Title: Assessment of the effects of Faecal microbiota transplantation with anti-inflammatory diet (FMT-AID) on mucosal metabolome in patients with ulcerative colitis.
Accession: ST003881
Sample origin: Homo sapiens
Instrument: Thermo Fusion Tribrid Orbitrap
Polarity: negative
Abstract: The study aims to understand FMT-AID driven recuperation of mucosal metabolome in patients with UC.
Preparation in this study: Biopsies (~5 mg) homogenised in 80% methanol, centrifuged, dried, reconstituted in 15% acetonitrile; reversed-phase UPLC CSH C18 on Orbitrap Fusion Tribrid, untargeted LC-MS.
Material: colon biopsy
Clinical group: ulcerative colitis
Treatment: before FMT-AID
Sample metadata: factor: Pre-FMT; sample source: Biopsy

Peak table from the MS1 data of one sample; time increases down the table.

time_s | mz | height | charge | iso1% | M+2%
219 | 166.924 | 1.2e4 | - | - | -
219 | 359.871 | 9.5e3 | - | - | -
219 | 343.995 | 9.2e3 | - | - | -
219 | 112.988 | 7.9e3 | - | - | -
219 | 160.939 | 7.9e3 | - | - | -
219 | 364.026 | 6.9e3 | - | - | -
219 | 420.841 | 6.5e3 | - | - | -
219 | 142.953 | 6.3e3 | - | - | -
219 | 424.818 | 6.2e3 | - | - | -
219 | 162.982 | 5.9e3 | - | - | -
221 | 335.891 | 5.0e4 | - | - | -
221 | 237.088 | 3.4e4 | - | - | -
221 | 259.130 | 9.0e3 | - | - | -
221 | 238.997 | 8.8e3 | - | - | -
221 | 102.933 | 8.4e3 | - | - | -
221 | 154.975 | 8.2e3 | - | - | -
221 | 262.912 | 8.2e3 | - | - | -
221 | 297.000 | 7.6e3 | - | - | -
221 | 283.913 | 7.3e3 | - | - | -
223 | 328.045 | 5.8e4 | 1 | 13 | -
223 | 391.016 | 3.3e4 | - | - | -
223 | 376.136 | 1.1e4 | - | - | -
223 | 227.894 | 1.0e4 | - | - | -
223 | 237.908 | 9.3e3 | - | - | -
223 | 373.006 | 8.4e3 | - | - | -
223 | 160.044 | 8.1e3 | - | - | -
223 | 325.901 | 7.5e3 | - | - | -
223 | 142.929 | 7.2e3 | - | - | -
223 | 437.849 | 6.8e3 | - | - | -
223 | 174.002 | 6.5e3 | - | - | -
223 | 171.947 | 6.4e3 | - | - | -
225 | 378.098 | 2.6e4 | - | - | -
225 | 169.051 | 7.6e3 | - | - | -
225 | 167.035 | 6.8e3 | - | - | -
225 | 187.942 | 6.1e3 | - | - | -
225 | 100.004 | 6.0e3 | - | - | -
226 | 302.066 | 1.2e5 | 1 | 11 | 32
226 | 329.085 | 1.0e5 | 1 | 11 | -
226 | 451.121 | 8.0e4 | 1 | 15 | -
226 | 134.047 | 6.5e4 | - | - | -
